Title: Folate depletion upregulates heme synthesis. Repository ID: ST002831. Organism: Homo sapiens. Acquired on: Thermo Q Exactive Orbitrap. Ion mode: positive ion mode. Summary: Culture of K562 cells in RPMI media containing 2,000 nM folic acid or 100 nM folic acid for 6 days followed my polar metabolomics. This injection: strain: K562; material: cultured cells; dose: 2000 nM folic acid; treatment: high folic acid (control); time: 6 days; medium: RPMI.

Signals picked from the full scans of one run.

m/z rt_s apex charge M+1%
165.018 304 6.2e5 - -
248.014 304 5.9e5 - -
281.063 304 3.0e5 - -
215.055 304 2.9e5 - -
225.087 304 2.7e5 - -
264.108 304 2.3e5 - -
183.040 304 1.9e5 - -
206.066 304 1.9e5 - -
509.061 304 1.5e5 - -
232.101 304 1.5e5 - -
300.119 304 1.4e5 - -
228.232 304 1.4e5 - -
236.077 304 1.3e5 - -
262.112 304 1.2e5 - -
302.135 304 9.8e4 - -
380.101 304 9.5e4 - -
183.029 306 1.6e6 1 9
227.103 306 1.6e6 1 13
238.092 306 8.6e5 - -
357.045 306 7.1e5 1 18
125.035 306 7.1e5 - -
282.118 306 6.5e5 - -
160.061 306 3.1e5 - -
203.091 306 2.5e5 - -
305.061 306 2.5e5 - -
208.064 306 2.1e5 - -
330.060 306 1.8e5 - -
329.115 306 1.7e5 - -
258.097 306 1.2e5 - -
88.076 306 1.1e5 - -
195.029 306 1.1e5 - -
84.044 306 1.1e5 - -
159.048 306 1.1e5 - -
261.108 308 9.8e5 - -
374.072 308 9.8e5 1 17
402.103 308 8.3e5 1 20
147.077 308 7.9e5 - -
379.098 308 7.6e5 - -
407.130 308 6.2e5 1 19
362.072 308 5.1e5 - -
384.054 308 4.5e5 - -
344.061 308 4.1e5 - -
256.093 308 3.8e5 - -
379.027 308 3.6e5 - -
284.124 308 3.0e5 - -
139.062 308 2.7e5 - -
346.075 308 2.7e5 - -
201.078 308 2.5e5 - -
202.084 308 2.4e5 - -
116.034 308 2.3e5 - -
282.109 308 1.9e5 - -
328.066 308 1.8e5 - -
233.077 308 1.7e5 - -
224.067 308 1.7e5 - -
187.024 308 1.4e5 - -
138.055 308 1.4e5 - -
261.121 308 1.3e5 - -
341.098 308 1.3e5 - -
310.113 308 1.3e5 - -
381.151 308 1.2e5 - -
432.113 308 1.2e5 - -
374.108 308 1.2e5 - -
85.028 308 1.2e5 - -
249.108 308 1.2e5 - -
304.065 308 1.1e5 - -
363.140 308 1.1e5 - -
146.981 308 1.1e5 - -
136.062 308 1.1e5 - -
359.108 308 1.1e5 - -
774.636 308 9.9e4 - -
267.096 308 9.8e4 - -
292.103 308 9.6e4 - -
112.051 310 1.4e6 - -
120.066 310 1.2e6 - -
142.063 310 1.1e6 - -
309.072 310 5.2e5 - -
137.046 310 3.6e5 - -
332.098 310 1.3e5 - -
197.092 310 1.0e5 - -
288.119 310 1.0e5 - -
319.114 312 4.9e5 - -
103.039 312 2.8e5 - -
124.040 312 1.5e5 - -
155.107 312 1.2e5 - -
187.127 312 1.1e5 - -
234.185 312 1.1e5 - -
284.197 314 4.4e5 - -
339.264 314 3.6e5 - -
297.129 314 2.7e5 - -
304.139 314 1.9e5 - -
316.103 314 1.4e5 - -
238.083 314 1.3e5 - -
430.120 314 1.2e5 - -
252.071 317 1.2e6 - -
226.119 317 9.0e5 1 10
166.050 317 6.4e5 - -
200.176 317 6.1e5 - -
205.082 317 4.8e5 - -
232.082 317 4.8e5 - -
152.071 317 3.6e5 - -
